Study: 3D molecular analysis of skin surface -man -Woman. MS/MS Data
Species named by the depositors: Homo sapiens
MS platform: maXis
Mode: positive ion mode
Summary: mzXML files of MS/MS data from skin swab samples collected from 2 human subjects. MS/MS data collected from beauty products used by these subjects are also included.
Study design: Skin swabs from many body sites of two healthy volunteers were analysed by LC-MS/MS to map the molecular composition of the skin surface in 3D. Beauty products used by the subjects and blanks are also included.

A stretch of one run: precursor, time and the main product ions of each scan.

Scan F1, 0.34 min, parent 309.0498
data <- data.frame(mz = c(89.1102, 94.0647, 113.9981, 119.0510, 130.0482, 136.0746, 145.0193, 145.0792, 151.1059, 156.0772, 165.0611, 171.0260, 173.0093, 182.0814, 183.0815, 185.1768, 200.8618, 219.0170, 237.0283, 240.0299, 251.2309, 256.0253),
  intensity = c(24, 22, 21, 23, 21, 56, 20, 20, 25, 22, 42, 21, 21, 88, 20, 19, 20, 100, 67, 23, 22, 21))

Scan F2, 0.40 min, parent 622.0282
data <- data.frame(mz = c(220.0204, 221.0872, 225.9809, 235.1137, 269.9380, 313.1093, 345.9359, 355.0249, 361.0716, 364.9499, 443.0132, 491.1038, 493.9919, 495.0051, 496.8928, 497.1190, 520.5834, 530.1334, 540.0153, 579.4443, 583.9169, 622.0314),
  intensity = c(15, 22, 32, 59, 19, 22, 18, 20, 30, 26, 24, 21, 15, 15, 17, 21, 24, 15, 22, 24, 19, 100))

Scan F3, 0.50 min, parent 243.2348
data <- data.frame(mz = c(116.9618, 141.9614, 144.1055, 151.1133, 164.9834, 179.0761, 185.9793, 187.1534, 190.9975, 197.0171, 201.0199, 201.0396, 201.0622, 203.0307, 207.1827, 209.1550, 227.1644, 227.2390, 241.1380, 241.2153),
  intensity = c(21, 43, 37, 33, 28, 24, 25, 15, 34, 26, 29, 16, 29, 100, 5, 31, 34, 38, 25, 35))

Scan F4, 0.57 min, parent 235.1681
data <- data.frame(mz = c(102.0531, 111.0433, 115.9504, 120.0789, 130.0869, 132.0962, 142.0491, 150.0731, 164.9732, 184.9333, 192.0687, 192.9881, 193.9983, 194.1203, 197.9510, 202.1414, 207.9710, 219.0475, 221.0251, 229.0182, 233.1925, 235.1668),
  intensity = c(40, 40, 33, 38, 42, 29, 34, 33, 48, 34, 27, 32, 36, 52, 32, 40, 36, 39, 28, 28, 29, 100))

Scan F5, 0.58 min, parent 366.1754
data <- data.frame(mz = c(95.0903, 144.0624, 156.0697, 165.7920, 166.0842, 176.0058, 183.1220, 201.1467, 210.0450, 233.0800, 234.9977, 236.8988, 254.0868, 274.9464, 291.0080, 305.2443, 306.0060, 307.8850, 346.1171, 346.1837, 364.1064, 366.1707),
  intensity = c(45, 39, 36, 26, 38, 45, 29, 30, 39, 28, 41, 44, 37, 35, 36, 34, 31, 28, 39, 31, 39, 100))

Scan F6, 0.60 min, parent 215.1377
data <- data.frame(mz = c(100.0370, 107.0477, 111.1146, 116.0733, 128.9885, 129.9825, 147.0778, 149.0074, 158.9742, 173.0775, 197.0450, 213.1131, 215.1376),
  intensity = c(86, 54, 95, 100, 71, 79, 61, 68, 93, 73, 29, 68, 68))

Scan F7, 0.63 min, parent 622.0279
data <- data.frame(mz = c(166.0895, 212.9070, 225.9302, 243.9363, 252.1939, 281.0511, 350.1680, 351.1852, 393.9765, 452.8719, 455.2209, 459.0966, 480.2163, 495.9976, 504.0464, 516.5962, 535.9358, 552.0065, 588.4312, 618.2574, 619.9506, 622.0284),
  intensity = c(39, 43, 27, 39, 35, 35, 44, 38, 30, 55, 32, 43, 35, 35, 30, 51, 33, 33, 58, 36, 36, 100))

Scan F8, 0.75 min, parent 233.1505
data <- data.frame(mz = c(111.0684, 123.0935, 125.0929, 148.9854, 167.0369, 173.0931, 174.0526, 189.0417, 192.9770, 194.1341, 213.1275, 217.1111, 231.1731, 233.1504),
  intensity = c(45, 20, 27, 40, 45, 58, 52, 45, 51, 46, 55, 52, 27, 100))

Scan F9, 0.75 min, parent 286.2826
data <- data.frame(mz = c(102.0732, 114.1001, 122.9655, 126.8774, 126.9558, 139.9839, 141.1635, 144.1030, 146.1165, 168.1033, 179.9745, 208.9247, 221.0309, 223.9604, 225.0934, 226.1245, 239.1429, 249.0217, 255.1346, 266.2532, 272.1575, 286.2811),
  intensity = c(76, 55, 57, 61, 75, 60, 64, 67, 60, 49, 55, 53, 56, 64, 55, 56, 51, 53, 59, 67, 100, 80))

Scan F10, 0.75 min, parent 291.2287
data <- data.frame(mz = c(87.9065, 103.1192, 118.0359, 135.0559, 146.0587, 160.1333, 174.1996, 199.0330, 200.1152, 212.9706, 223.2225, 226.1544, 232.9129, 237.1102, 242.0688, 243.0760, 256.8857, 272.1656, 273.0723, 273.1743, 273.2170, 289.2051),
  intensity = c(26, 35, 30, 26, 40, 100, 53, 29, 41, 35, 44, 29, 33, 44, 27, 41, 29, 29, 31, 24, 36, 63))

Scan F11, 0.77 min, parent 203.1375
data <- data.frame(mz = c(97.9700, 110.1434, 113.9642, 116.1047, 124.9727, 132.0975, 141.0547, 141.1516, 145.9650, 184.9657, 188.0199, 201.0678, 201.1496),
  intensity = c(42, 27, 76, 13, 100, 93, 73, 20, 87, 49, 53, 62, 64))

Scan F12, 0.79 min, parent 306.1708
data <- data.frame(mz = c(111.1208, 142.0253, 147.0776, 151.0032, 155.0695, 155.1191, 157.0581, 175.0727, 176.0712, 179.9824, 186.0822, 195.1334, 213.1710, 219.1348, 240.0298, 240.1130, 247.2038, 250.1376, 263.1066, 270.1531, 272.0407, 289.1407),
  intensity = c(26, 22, 33, 22, 29, 21, 23, 100, 25, 27, 25, 24, 23, 44, 23, 24, 34, 23, 31, 24, 24, 29))

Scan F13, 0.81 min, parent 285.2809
data <- data.frame(mz = c(103.0787, 144.1029, 148.9849, 171.1325, 179.1717, 189.9839, 191.0330, 195.0388, 201.0519, 215.0896, 219.1121, 223.1123, 225.1111, 227.0108, 243.1103, 244.9376, 245.9975, 248.2434, 269.2549, 283.1326, 283.3042, 285.2781),
  intensity = c(31, 30, 28, 24, 24, 28, 28, 28, 32, 38, 29, 29, 25, 58, 29, 29, 41, 38, 26, 35, 73, 100))

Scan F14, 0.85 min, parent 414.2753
data <- data.frame(mz = c(170.0616, 172.0107, 239.0164, 322.0157, 322.2193, 323.0628, 326.4046, 330.8956, 346.9056, 374.3370, 376.7586, 393.2334),
  intensity = c(75, 100, 85, 73, 48, 65, 12, 71, 81, 65, 92, 62))

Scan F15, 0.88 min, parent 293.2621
data <- data.frame(mz = c(102.0952, 123.9802, 142.1236, 152.0734, 160.1324, 181.0703, 211.0061, 221.1105, 223.0171, 234.9089, 235.1713, 235.2048, 239.1210, 273.0883, 273.2206, 274.2207, 274.8867, 275.1042, 283.2262, 291.0925, 291.1366, 291.2283),
  intensity = c(48, 45, 51, 73, 87, 25, 55, 53, 26, 24, 38, 46, 51, 36, 100, 49, 49, 44, 25, 59, 29, 24))

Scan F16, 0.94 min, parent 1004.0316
data <- data.frame(mz = c(257.2809, 286.0528, 389.8789, 556.8826, 646.7230, 696.8848, 700.9459, 711.6382, 730.8217, 751.8581, 847.2966, 873.2961, 901.8862, 906.4453, 925.4142, 943.9930, 944.2859, 944.9954, 945.4909, 946.2803, 1002.3466),
  intensity = c(15, 25, 22, 32, 21, 12, 22, 20, 32, 27, 26, 12, 22, 22, 15, 100, 9, 25, 8, 16, 18))

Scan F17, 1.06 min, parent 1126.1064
data <- data.frame(mz = c(103.8741, 146.0585, 188.0706, 189.0775, 203.0529, 205.1015, 206.0965, 312.9467, 323.2236, 441.9909, 567.8435, 725.7469, 852.5925, 862.0014, 871.2271, 897.4394, 905.7860, 921.9998, 937.9554, 943.9798, 950.6429, 1032.8251),
  intensity = c(30, 34, 74, 36, 33, 100, 28, 25, 23, 28, 23, 30, 24, 34, 28, 33, 28, 57, 36, 24, 41, 36))

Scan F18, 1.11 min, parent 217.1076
data <- data.frame(mz = c(98.9552, 125.9824, 134.9818, 140.9106, 154.9878, 163.0720, 173.0799, 174.9965, 177.9567, 183.1058, 201.1495, 208.1373, 217.1062),
  intensity = c(20, 9, 26, 16, 19, 37, 25, 22, 29, 26, 8, 31, 100))

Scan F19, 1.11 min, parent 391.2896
data <- data.frame(mz = c(149.0173, 150.0291, 167.0331, 179.0360, 197.2236, 246.8723, 262.1456, 279.1558, 280.1641, 280.9073, 285.1082, 293.0004, 309.1501, 319.1375, 324.9112, 327.1675, 330.1326, 334.0597, 348.1894, 348.2748, 371.2256, 383.6729),
  intensity = c(41, 29, 100, 37, 29, 26, 26, 79, 24, 36, 26, 30, 38, 23, 29, 29, 33, 35, 28, 23, 38, 35))

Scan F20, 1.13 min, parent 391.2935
data <- data.frame(mz = c(134.0011, 149.0229, 150.0242, 167.0354, 167.0533, 167.9613, 168.0361, 188.0744, 205.0927, 251.0541, 270.0915, 279.1558, 310.9896, 314.3073, 314.8755, 325.8803, 328.0895, 331.2941, 331.9391, 333.1438, 346.0836, 355.3059),
  intensity = c(13, 100, 18, 67, 12, 19, 25, 16, 19, 17, 20, 21, 21, 12, 19, 6, 18, 17, 20, 7, 14, 14))

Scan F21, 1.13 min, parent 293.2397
data <- data.frame(mz = c(94.0589, 101.9385, 120.0810, 140.9129, 150.9885, 154.9778, 158.1147, 160.1315, 161.1405, 167.0625, 220.9569, 235.1666, 235.1868, 251.1740, 273.2202, 276.1420, 291.1539),
  intensity = c(19, 21, 22, 26, 18, 23, 17, 100, 30, 28, 15, 19, 22, 22, 31, 21, 16))

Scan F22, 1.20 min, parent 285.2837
data <- data.frame(mz = c(98.9549, 103.0727, 128.0409, 135.0164, 141.1302, 153.1255, 156.9957, 163.1481, 187.8342, 194.0064, 201.1804, 202.1836, 203.0503, 223.1123, 227.0887, 233.1435, 243.1099, 244.9313, 246.1723, 247.0535, 263.0164, 271.2404),
  intensity = c(84, 56, 87, 100, 71, 65, 100, 65, 60, 75, 58, 56, 71, 65, 89, 55, 65, 56, 67, 91, 62, 80))

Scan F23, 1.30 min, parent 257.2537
data <- data.frame(mz = c(97.1052, 121.0970, 131.0097, 133.0492, 166.9931, 169.0823, 174.9935, 195.0833, 198.1075, 217.0640, 255.0932, 255.2688),
  intensity = c(92, 64, 91, 74, 62, 96, 85, 53, 68, 64, 77, 100))

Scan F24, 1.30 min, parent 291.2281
data <- data.frame(mz = c(160.1325, 160.1604, 179.0812, 188.0252, 205.1011, 212.9850, 229.1143, 229.1414, 229.2257, 230.1243, 230.8826, 237.1315, 251.0948, 260.9934, 273.2184, 274.2143, 275.1574, 276.1221, 289.0458, 289.2217),
  intensity = c(100, 40, 38, 40, 28, 33, 31, 38, 24, 36, 29, 36, 37, 40, 35, 28, 36, 37, 50, 34))

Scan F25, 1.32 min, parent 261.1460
data <- data.frame(mz = c(131.0166, 132.1005, 133.1019, 146.9931, 155.0793, 166.9750, 176.9599, 180.0144, 182.0303, 188.0724, 189.0498, 198.1136, 199.1142, 201.1296, 203.0336, 204.0751, 243.1347, 244.1176, 245.0933, 246.0818, 259.1163, 261.1425),
  intensity = c(35, 71, 38, 37, 41, 38, 39, 59, 35, 39, 54, 73, 36, 50, 35, 43, 42, 68, 45, 35, 49, 100))

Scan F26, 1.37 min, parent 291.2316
data <- data.frame(mz = c(96.9386, 140.1062, 160.1348, 200.7884, 229.0450, 233.0282, 239.0904, 244.9626, 257.0833, 259.1612, 273.2136, 274.2176, 289.1203, 289.2151, 289.2890),
  intensity = c(5, 33, 100, 13, 24, 35, 15, 34, 42, 29, 33, 46, 40, 33, 28))

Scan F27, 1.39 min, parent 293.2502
data <- data.frame(mz = c(158.1146, 160.1327, 161.0606, 172.1126, 211.0987, 227.0918, 251.0971, 252.9303, 254.9596, 273.2154, 291.1436),
  intensity = c(28, 100, 29, 25, 22, 20, 31, 37, 24, 68, 22))

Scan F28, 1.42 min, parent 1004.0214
data <- data.frame(mz = c(255.1247, 270.8308, 540.0005, 641.5768, 805.0573, 808.0806, 817.8900, 820.4527, 837.9510, 866.7578, 867.8008, 884.9360, 907.7996, 909.4970, 924.6939, 941.6035, 943.9286, 943.9944, 944.9914, 945.9778, 961.6135, 977.0699),
  intensity = c(21, 13, 18, 19, 27, 14, 21, 32, 13, 21, 13, 14, 20, 15, 22, 16, 22, 100, 14, 32, 25, 19))

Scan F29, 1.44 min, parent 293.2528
data <- data.frame(mz = c(102.0549, 140.1061, 141.1065, 146.8483, 156.0123, 160.1336, 161.1489, 179.0771, 183.1005, 209.0797, 211.0465, 215.1420, 221.1164, 235.0591, 249.7189, 257.2553, 259.1065, 268.9903, 273.2242, 277.1743, 285.0844, 291.1604),
  intensity = c(15, 15, 16, 18, 20, 100, 17, 25, 20, 17, 15, 21, 16, 25, 19, 16, 15, 20, 16, 20, 20, 17))

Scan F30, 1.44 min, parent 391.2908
data <- data.frame(mz = c(118.9888, 149.0223, 149.1139, 167.0367, 168.0463, 179.1903, 185.0412, 218.9588, 253.9564, 268.8989, 279.1634, 298.0832, 299.0424, 301.0001, 303.1407, 308.9749, 329.0088, 353.1895, 357.8643, 371.1945),
  intensity = c(23, 100, 19, 22, 27, 48, 32, 37, 18, 37, 27, 22, 26, 29, 28, 29, 28, 24, 27, 27))

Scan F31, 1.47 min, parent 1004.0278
data <- data.frame(mz = c(249.1187, 443.3516, 522.8365, 560.6687, 566.9572, 570.9202, 707.0116, 717.1531, 735.8865, 753.9653, 799.6632, 808.8385, 848.8203, 850.5255, 880.3661, 922.0393, 935.7448, 937.9129, 941.6338, 943.9959, 944.9969, 957.9885),
  intensity = c(22, 15, 19, 14, 29, 26, 21, 21, 24, 17, 32, 15, 20, 21, 21, 13, 21, 18, 16, 100, 52, 13))

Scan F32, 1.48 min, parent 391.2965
data <- data.frame(mz = c(113.1327, 115.0648, 146.9881, 149.0235, 150.0752, 152.0218, 167.0314, 195.1219, 208.1312, 233.1524, 270.9550, 291.1908, 311.1610, 347.1760, 352.1934),
  intensity = c(26, 19, 21, 100, 8, 18, 22, 27, 23, 25, 28, 17, 19, 15, 22))

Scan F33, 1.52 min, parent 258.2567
data <- data.frame(mz = c(125.0036, 129.0537, 132.1004, 133.1040, 158.9688, 196.9858, 215.7552, 215.9072, 240.9890, 256.2859),
  intensity = c(52, 62, 67, 100, 56, 67, 36, 41, 58, 64))

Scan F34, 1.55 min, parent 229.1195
data <- data.frame(mz = c(83.9555, 95.8600, 107.9696, 116.0665, 118.0865, 123.0402, 124.9524, 126.9479, 141.9799, 149.0142, 151.1104, 157.9918, 169.0484, 170.9734, 176.1506, 183.1127, 185.1330, 186.9759, 187.9894, 210.2492, 227.2353, 229.1173),
  intensity = c(9, 12, 13, 16, 37, 11, 11, 10, 9, 10, 9, 9, 9, 11, 11, 100, 16, 12, 12, 12, 11, 65))

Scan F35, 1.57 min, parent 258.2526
data <- data.frame(mz = c(136.8978, 164.9294, 166.9773, 170.0096, 172.1750, 177.9881, 178.9318, 200.1247, 205.8866, 210.0848, 211.0405, 218.9762, 219.1441, 227.0583, 239.1391, 243.1436, 244.1157, 258.2493),
  intensity = c(51, 49, 49, 42, 7, 44, 42, 41, 43, 49, 43, 38, 7, 15, 53, 31, 58, 100))

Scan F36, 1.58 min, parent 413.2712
data <- data.frame(mz = c(214.9141, 217.9644, 267.0744, 301.1412, 315.0972, 321.0162, 323.2304, 351.0272, 352.1614, 359.2277, 368.2365, 370.2017, 375.0836, 393.2012, 411.0882, 413.2660),
  intensity = c(18, 13, 17, 14, 14, 5, 19, 22, 12, 20, 19, 22, 15, 13, 12, 100))

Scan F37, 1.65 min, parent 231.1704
data <- data.frame(mz = c(75.9133, 140.9883, 144.9568, 157.1028, 162.9651, 164.9651, 169.1132, 170.1317, 175.9950, 179.1023, 182.9090, 183.0247, 183.1129, 184.1154, 189.1262, 191.1016, 193.9813, 211.1087, 213.0297, 229.1164, 229.1540, 231.1684),
  intensity = c(14, 14, 14, 17, 13, 13, 14, 13, 15, 14, 13, 16, 100, 32, 14, 14, 13, 13, 17, 91, 34, 35))

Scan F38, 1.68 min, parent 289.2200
data <- data.frame(mz = c(113.0565, 123.0822, 135.1226, 140.1036, 142.1198, 144.1074, 161.0553, 185.0437, 197.9923, 198.9033, 199.2093, 204.9883, 208.9615, 219.0498, 225.1584, 226.9684, 246.1906, 269.0716, 273.2097, 287.2011, 287.2956),
  intensity = c(60, 100, 85, 66, 44, 85, 40, 73, 66, 47, 31, 58, 32, 89, 58, 45, 66, 55, 48, 37, 71))

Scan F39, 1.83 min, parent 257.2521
data <- data.frame(mz = c(101.0581, 117.0840, 130.9980, 142.9392, 145.1266, 149.0067, 153.1398, 159.1442, 163.1502, 164.9188, 193.1198, 203.0301, 223.0563, 257.2501),
  intensity = c(39, 19, 26, 32, 32, 40, 38, 48, 41, 26, 45, 28, 41, 100))

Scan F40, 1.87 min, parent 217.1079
data <- data.frame(mz = c(103.9165, 125.0412, 125.9864, 132.0843, 158.0442, 174.9930, 180.9441, 199.9513, 215.0891, 215.1095),
  intensity = c(11, 100, 51, 62, 85, 69, 65, 67, 73, 76))

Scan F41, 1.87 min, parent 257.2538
data <- data.frame(mz = c(97.0971, 119.0928, 121.9588, 129.0874, 131.1050, 164.1532, 166.0426, 173.1763, 197.0805, 203.1348, 211.1068, 216.0912, 240.1400, 255.2640),
  intensity = c(73, 73, 97, 67, 79, 64, 100, 59, 76, 92, 54, 64, 75, 43))

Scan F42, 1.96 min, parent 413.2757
data <- data.frame(mz = c(135.0924, 136.0771, 137.0211, 145.8996, 148.0553, 148.0804, 148.1240, 256.0212, 273.0517, 301.1480, 320.8878, 323.2338, 330.8732, 368.2282, 411.3584),
  intensity = c(78, 57, 100, 70, 54, 43, 17, 13, 96, 59, 100, 57, 48, 67, 54))

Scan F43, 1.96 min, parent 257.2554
data <- data.frame(mz = c(95.0822, 120.0829, 124.9790, 131.0003, 143.9975, 180.0486, 185.0029, 222.0816, 223.0493, 237.0297, 237.2350, 238.1676, 239.1445, 239.2405, 240.1584, 241.1803, 255.2672),
  intensity = c(32, 70, 77, 77, 93, 100, 19, 65, 61, 54, 88, 51, 56, 40, 93, 74, 74))

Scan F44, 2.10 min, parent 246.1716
data <- data.frame(mz = c(151.0051, 154.9946, 158.1217, 162.1225, 176.1266, 184.9677, 184.9920, 199.1782, 203.0309, 203.0809, 204.0341, 208.1452, 219.1703, 246.1714),
  intensity = c(24, 42, 34, 36, 37, 22, 34, 29, 46, 25, 34, 46, 26, 100))

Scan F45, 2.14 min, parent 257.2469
data <- data.frame(mz = c(111.9441, 112.1253, 114.0891, 131.1073, 139.0446, 157.1025, 171.1008, 183.0782, 197.1307, 199.0940, 211.0403, 211.1415, 214.1095, 219.2263, 239.0896, 239.1512, 241.2420, 253.1764, 255.1177, 255.1781, 255.2703, 257.2473),
  intensity = c(30, 30, 30, 22, 35, 20, 24, 23, 28, 22, 11, 29, 24, 36, 28, 24, 19, 32, 31, 15, 20, 100))

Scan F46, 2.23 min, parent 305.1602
data <- data.frame(mz = c(94.0413, 137.0596, 138.0673, 156.0394, 171.9609, 181.0861, 185.1302, 189.7915, 205.0452, 210.0732, 211.0722, 211.1358, 220.9770, 221.1131, 228.9782, 238.9791, 244.0503, 259.0612, 268.0704, 287.1134, 287.1673, 305.1584),
  intensity = c(14, 15, 20, 23, 14, 22, 15, 17, 14, 19, 17, 16, 14, 24, 20, 18, 26, 22, 16, 19, 19, 100))

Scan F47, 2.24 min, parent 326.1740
data <- data.frame(mz = c(98.9866, 105.9119, 111.0450, 116.0700, 124.9701, 135.0046, 161.0931, 181.2039, 199.1110, 202.9903, 234.9360, 235.0916, 263.1058, 265.2565, 267.0647, 269.1205, 280.1667, 285.2821, 285.9985, 296.2545, 304.2881, 326.1724),
  intensity = c(28, 26, 33, 44, 35, 48, 37, 36, 33, 54, 29, 46, 41, 29, 32, 41, 26, 30, 31, 32, 30, 100))

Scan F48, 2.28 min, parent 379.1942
data <- data.frame(mz = c(110.0742, 143.1154, 152.0977, 168.9629, 175.0694, 208.0162, 233.0823, 235.0580, 257.0316, 290.0880, 307.1304, 313.2068, 315.0407, 318.2219, 319.0264, 319.1046, 319.1863, 348.1253, 359.2314, 363.0998, 374.0900, 379.1909),
  intensity = c(50, 26, 36, 29, 24, 27, 37, 23, 32, 36, 42, 32, 25, 36, 29, 21, 42, 38, 32, 27, 20, 100))

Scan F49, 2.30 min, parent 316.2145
data <- data.frame(mz = c(102.0899, 107.0535, 111.0806, 116.0593, 152.0511, 154.0796, 167.0724, 182.9330, 194.0552, 195.0717, 197.0836, 208.9614, 209.0798, 210.0818, 212.2649, 222.0935, 251.0987, 253.1133, 254.1146, 272.1910, 299.1050, 316.2126),
  intensity = c(13, 18, 19, 13, 15, 14, 22, 13, 34, 18, 19, 16, 16, 20, 22, 13, 16, 15, 16, 14, 18, 100))

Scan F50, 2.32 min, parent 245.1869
data <- data.frame(mz = c(101.9482, 105.0657, 122.0313, 132.1026, 132.9685, 137.0630, 153.0936, 161.0122, 187.0464, 191.1095, 193.1255, 197.1196, 201.0783, 202.9108, 203.0270, 209.1483, 229.2165, 243.1278, 245.1874),
  intensity = c(26, 22, 20, 30, 24, 30, 28, 28, 34, 39, 26, 20, 22, 24, 20, 21, 24, 16, 100))

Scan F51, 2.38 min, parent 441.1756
data <- data.frame(mz = c(167.0671, 203.0554, 246.0436, 262.8249, 273.1765, 303.0881, 327.2276, 331.0577, 354.3265, 361.2214, 363.0579, 366.1468, 367.0268, 406.9832, 412.9741, 430.1400, 432.1729, 437.8250, 439.3794, 441.1763),
  intensity = c(18, 20, 27, 18, 18, 31, 15, 28, 10, 16, 15, 10, 23, 18, 40, 30, 24, 39, 9, 100))

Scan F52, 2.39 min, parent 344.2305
data <- data.frame(mz = c(82.0663, 106.0449, 127.0338, 127.0854, 153.0536, 163.0714, 177.1156, 181.0859, 185.0817, 215.1035, 219.0466, 225.0924, 227.0880, 229.1014, 257.3249, 283.1685, 311.1288, 327.2002, 328.2028, 328.2224, 342.1955, 344.2299),
  intensity = c(32, 28, 29, 36, 29, 31, 31, 31, 47, 54, 34, 40, 37, 36, 36, 31, 39, 100, 31, 29, 29, 70))

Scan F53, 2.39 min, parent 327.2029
data <- data.frame(mz = c(77.0879, 111.1224, 117.0710, 125.0612, 132.9913, 133.0877, 140.0845, 144.9948, 175.0376, 177.0123, 177.1156, 239.1511, 243.1122, 243.2332, 252.9927, 264.0876, 265.1655, 284.1705, 285.2785, 286.2825, 325.1591, 327.2015),
  intensity = c(44, 35, 35, 47, 31, 41, 33, 56, 39, 33, 33, 32, 46, 31, 47, 38, 42, 60, 39, 53, 100, 38))

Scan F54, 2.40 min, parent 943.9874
data <- data.frame(mz = c(266.9896, 297.9553, 312.0631, 340.8901, 355.1808, 383.3286, 407.0914, 436.2857, 481.1081, 481.7105, 519.9047, 630.8548, 637.9514, 647.2373, 727.2361, 762.1426, 802.0825, 808.6044, 841.2928, 842.1183, 941.9306, 943.9897),
  intensity = c(22, 25, 18, 19, 20, 14, 16, 16, 18, 20, 19, 18, 13, 17, 20, 20, 17, 18, 23, 14, 21, 100))

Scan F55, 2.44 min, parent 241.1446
data <- data.frame(mz = c(115.9735, 119.0905, 120.0239, 121.9741, 125.1302, 137.0350, 138.9541, 144.1001, 145.1050, 158.9710, 168.1000, 170.9732, 174.1963, 197.1315, 204.1058, 205.1988, 207.1373, 208.0705, 229.9395, 237.0204, 239.0907, 239.1234),
  intensity = c(35, 34, 64, 34, 38, 63, 33, 47, 38, 41, 42, 57, 27, 72, 39, 39, 39, 51, 28, 26, 100, 43))

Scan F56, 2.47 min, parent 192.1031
data <- data.frame(mz = c(103.9469, 107.0431, 108.9393, 115.0475, 122.0203, 133.0878, 135.0022, 140.9762, 148.9654, 149.9677, 150.0871, 150.9513, 151.9479, 163.0613, 163.0791, 165.9861, 166.9874, 167.0491, 172.9851, 176.0976, 177.0998, 192.1026),
  intensity = c(24, 26, 32, 38, 17, 34, 29, 26, 23, 24, 30, 36, 41, 33, 11, 31, 15, 42, 21, 34, 23, 100))

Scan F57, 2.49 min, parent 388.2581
data <- data.frame(mz = c(85.0768, 94.8922, 95.0830, 121.0201, 149.0228, 171.1190, 177.1104, 189.1317, 207.1374, 208.1797, 225.1522, 226.1548, 237.0266, 247.1310, 326.1163, 371.2240, 372.1949, 372.2340, 381.4533, 385.2673, 386.1622, 388.2588),
  intensity = c(31, 28, 27, 27, 47, 25, 25, 26, 68, 29, 34, 31, 24, 49, 28, 100, 33, 27, 37, 25, 31, 60))

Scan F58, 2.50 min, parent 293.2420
data <- data.frame(mz = c(89.1249, 124.1107, 140.1034, 142.1244, 151.0931, 159.0965, 159.9787, 160.1278, 160.1505, 201.1121, 219.1733, 231.0906, 232.9940, 233.0700, 247.9230, 252.9738, 273.2089, 274.2233, 275.1335, 290.9391, 291.1190, 291.2209),
  intensity = c(83, 78, 100, 81, 78, 69, 91, 86, 76, 79, 76, 67, 88, 71, 71, 64, 74, 74, 65, 74, 65, 64))

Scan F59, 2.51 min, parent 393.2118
data <- data.frame(mz = c(114.0955, 132.9914, 133.0235, 149.0217, 150.0300, 199.1024, 219.0732, 240.9948, 262.1576, 279.1745, 283.1150, 283.1719, 304.2948, 317.1312, 317.9361, 320.0292, 329.8315, 336.1639, 345.1762, 348.2031, 373.2359, 393.2095),
  intensity = c(11, 8, 9, 41, 16, 10, 9, 10, 8, 9, 11, 9, 12, 9, 9, 9, 11, 9, 9, 9, 10, 100))

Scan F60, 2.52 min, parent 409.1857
data <- data.frame(mz = c(106.0326, 109.0265, 124.0375, 163.1502, 187.9701, 196.9827, 223.0909, 233.7874, 234.9938, 250.0769, 268.0772, 278.1153, 279.1007, 282.0547, 305.6952, 332.3297, 366.1277, 366.8972, 366.9315, 406.6501, 407.1759, 409.1853),
  intensity = c(21, 15, 16, 21, 22, 20, 14, 20, 22, 21, 12, 18, 27, 15, 30, 17, 19, 27, 22, 21, 32, 100))

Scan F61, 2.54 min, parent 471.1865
data <- data.frame(mz = c(153.0143, 192.7828, 209.0807, 228.0877, 274.0191, 286.0892, 291.1700, 314.1829, 321.1337, 358.2062, 379.0593, 381.9081, 385.2166, 410.1848, 411.8347, 413.1400, 413.2687, 432.5162, 440.2182, 442.1365, 469.1781, 471.1869),
  intensity = c(51, 34, 34, 37, 57, 45, 58, 45, 40, 45, 44, 36, 36, 36, 52, 38, 100, 67, 35, 41, 40, 64))

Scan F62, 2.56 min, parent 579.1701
data <- data.frame(mz = c(102.0588, 225.8545, 229.1136, 231.0725, 249.0931, 269.1447, 295.1321, 341.0630, 399.1481, 404.2263, 416.1830, 425.8713, 463.2137, 470.5571, 480.9819, 487.1897, 489.1505, 532.1400, 571.5993, 572.9940, 577.1883, 579.1673),
  intensity = c(50, 41, 39, 47, 40, 45, 42, 50, 74, 40, 38, 38, 40, 49, 40, 43, 39, 39, 44, 46, 59, 100))

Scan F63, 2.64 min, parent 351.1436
data <- data.frame(mz = c(193.9503, 203.0666, 206.0319, 239.0249, 262.1349, 288.9162, 291.2309, 299.0519, 303.1537, 307.1544, 335.8318, 349.0537, 349.2396),
  intensity = c(83, 48, 50, 60, 81, 92, 67, 100, 73, 81, 65, 62, 56))
